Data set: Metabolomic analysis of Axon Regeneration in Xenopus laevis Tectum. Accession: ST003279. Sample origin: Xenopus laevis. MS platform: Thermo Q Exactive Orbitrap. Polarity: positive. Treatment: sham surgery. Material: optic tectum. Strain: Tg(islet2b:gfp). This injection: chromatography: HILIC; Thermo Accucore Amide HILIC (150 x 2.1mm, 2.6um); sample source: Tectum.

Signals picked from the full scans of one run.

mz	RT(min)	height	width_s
493.3120	14.47	6.6e4	4
318.2913	14.47	6.6e4	3
312.2887	14.47	6.5e4	3
488.3567	14.47	6.5e4	4
270.2783	14.47	6.2e4	4
123.0790	14.47	6.1e4	4
226.9509	14.47	6.0e4	3
349.1822	14.47	5.9e4	4
182.1899	14.47	5.9e4	5
202.1796	14.47	5.9e4	4
160.1329	14.47	5.9e4	3
388.2528	14.47	5.7e4	4
129.1385	14.47	5.6e4	3
114.1277	14.47	5.6e4	4
158.1536	14.47	5.6e4	4
537.3382	14.47	5.6e4	4
250.2005	14.47	5.6e4	4
729.4167	14.47	5.5e4	4
205.1906	14.47	5.4e4	4
340.3200	14.47	5.3e4	4
344.2269	14.47	5.3e4	4
122.0964	14.47	5.3e4	4
330.3145	14.47	5.3e4	3
625.3902	14.47	5.2e4	4
314.3044	14.47	5.1e4	4
432.2791	14.47	5.1e4	4
136.1118	14.47	5.1e4	3
337.1453	14.47	5.1e4	4
409.1823	14.47	4.9e4	3
127.1229	14.47	4.9e4	3
331.2080	14.47	4.9e4	4
222.1694	14.47	4.8e4	4
453.2083	14.47	4.8e4	3
365.1562	14.47	4.8e4	3
300.2008	14.47	4.8e4	4
280.2991	14.47	4.7e4	4
318.2782	14.47	4.6e4	4
114.0662	14.47	4.6e4	4
581.3643	14.47	4.5e4	4
115.1230	14.47	4.4e4	4
228.2680	14.47	4.4e4	4
356.3148	14.47	4.4e4	3
233.2006	14.47	4.3e4	4
370.3668	14.47	4.3e4	4
302.2833	14.47	4.3e4	3
121.0162	14.47	4.1e4	5
393.2083	14.47	4.1e4	4
120.0807	14.47	4.1e4	3
752.5131	14.47	4.1e4	4
321.1301	14.47	4.1e4	4
328.2319	14.47	4.1e4	4
328.3201	14.47	4.0e4	3
108.0809	14.47	3.9e4	4
193.1809	14.47	3.8e4	3
326.3771	14.47	3.8e4	4
437.2343	14.47	3.7e4	4
391.1921	14.47	3.7e4	4
371.0911	14.47	3.7e4	3
449.2860	14.47	3.6e4	4
444.3305	14.47	3.6e4	4
669.4162	14.47	3.5e4	4
509.2862	14.47	3.4e4	3
132.0030	14.47	3.4e4	4
348.3250	14.47	3.4e4	4
106.0653	14.47	3.4e4	4
169.1695	14.47	3.3e4	3
188.1641	14.47	3.3e4	3
472.3618	14.47	3.3e4	4
148.1328	14.47	3.3e4	3
631.2992	14.47	3.3e4	4
117.1022	14.47	3.3e4	4
560.4139	14.47	3.3e4	4
183.1618	14.47	3.2e4	4
174.1485	14.47	3.2e4	3
254.2835	14.47	3.2e4	4
587.2730	14.47	3.2e4	4
268.2110	14.47	3.1e4	4
270.3146	14.47	3.1e4	4
277.1041	14.47	3.1e4	4
251.1846	14.47	3.1e4	3
183.1488	14.47	3.1e4	4
94.0654	14.47	3.0e4	4
116.1434	14.47	3.0e4	4
476.3052	14.47	3.0e4	4
368.3511	14.47	3.0e4	3
172.1691	14.47	3.0e4	4
374.3406	14.47	2.9e4	3
233.0780	14.47	2.9e4	3
773.4428	14.47	2.9e4	3
120.1018	14.47	2.9e4	4
278.2318	14.47	2.8e4	4
713.4424	14.47	2.7e4	4
212.1487	14.47	2.7e4	4
242.9248	14.47	2.7e4	4
796.5392	14.47	2.7e4	4
294.9382	14.47	2.7e4	4
108.0576	14.47	2.6e4	4
242.2835	14.47	2.6e4	3
101.1076	14.47	2.6e4	4
520.3312	14.47	2.6e4	4
130.1224	14.47	2.6e4	4
144.1380	14.47	2.5e4	4
350.1657	14.47	2.4e4	4
368.4241	14.47	2.4e4	4
141.1019	14.47	2.4e4	4
213.1092	14.47	2.4e4	3
221.1854	14.47	2.4e4	3
272.2940	14.47	2.4e4	3
169.1332	14.47	2.4e4	3
156.0417	14.47	2.3e4	4
425.2858	14.47	2.3e4	4
408.2438	14.47	2.3e4	6
497.2345	14.47	2.3e4	3
516.3880	14.47	2.3e4	4
126.1276	14.47	2.2e4	4
135.0147	14.47	2.2e4	3
200.2004	14.47	2.2e4	3
243.1828	14.47	2.1e4	5
372.2581	14.47	2.1e4	4
157.1696	14.47	2.1e4	4
184.1117	14.47	2.1e4	3
195.1223	14.47	2.1e4	4
322.1343	14.47	2.1e4	4
817.4690	14.47	2.0e4	4
202.1433	14.47	1.9e4	5
294.2784	14.47	1.9e4	3
604.4401	14.47	1.9e4	5
271.1508	14.47	1.9e4	4
342.1008	14.47	1.9e4	4
428.3358	14.47	1.9e4	5
137.0455	14.47	1.9e4	4
196.1440	14.47	1.9e4	3
165.1383	14.47	1.8e4	3
403.1922	14.47	1.8e4	4
387.0861	14.47	1.8e4	4
173.0780	14.47	1.8e4	4
354.2839	14.47	1.8e4	4
736.5406	14.47	1.8e4	6
172.1327	14.47	1.8e4	4
158.9637	14.47	1.8e4	3
140.0679	14.47	1.8e4	4
71.0735	14.47	1.7e4	4
289.1404	14.47	1.7e4	4
375.1607	14.47	1.7e4	5
242.2472	14.47	1.7e4	3
358.3306	14.47	1.7e4	3
543.2472	14.47	1.7e4	4
416.2839	14.47	1.7e4	4
675.3252	14.47	1.7e4	4
90.0917	14.47	1.7e4	4
182.1032	14.47	1.7e4	4
185.1588	14.47	1.7e4	6
384.3460	14.47	1.7e4	4
225.1722	14.47	1.7e4	5
186.1848	14.47	1.7e4	3
481.2607	14.47	1.6e4	4
214.2160	14.47	1.6e4	4
131.1541	14.47	1.6e4	5
176.1430	14.47	1.6e4	5
405.0522	14.47	1.6e4	4
405.2600	14.47	1.6e4	4
301.2840	14.47	1.5e4	5
303.1197	14.47	1.5e4	5
362.9251	14.47	1.5e4	5
495.0892	14.47	1.5e4	6
231.0987	14.47	1.5e4	4
474.2903	14.47	1.5e4	5
128.1432	14.47	1.5e4	4
329.1717	14.47	1.5e4	3
388.3927	14.47	1.5e4	4
257.1353	14.47	1.5e4	4
244.2265	14.47	1.5e4	4
164.1431	14.47	1.5e4	3
162.1274	14.47	1.5e4	5
310.2730	14.47	1.5e4	4
90.9770	14.47	1.4e4	4
286.3096	14.47	1.4e4	5
541.2605	14.47	1.4e4	4
178.1222	14.47	1.4e4	4
525.2863	14.47	1.4e4	5
258.2057	14.47	1.4e4	7
111.0918	14.58	2.7e5	3
83.0608	14.58	2.2e5	4
87.1002	14.58	1.6e5	6
79.9902	14.58	1.1e5	5
97.0763	14.58	9.9e4	6
123.0790	14.58	4.4e4	6
81.0452	14.58	4.2e4	6
101.1076	14.58	1.9e4	6
74.0718	14.58	1.8e4	6
94.0655	14.58	1.7e4	6
325.1535	14.58	1.7e4	12
183.1618	14.58	1.5e4	6
279.0832	14.58	1.4e4	12
111.0917	14.61	2.0e5	7
95.0607	14.61	7.8e4	6
104.1053	14.61	3.3e4	6
286.3369	14.61	3.2e4	7
346.3093	14.61	2.6e4	7
553.3121	14.61	2.3e4	6
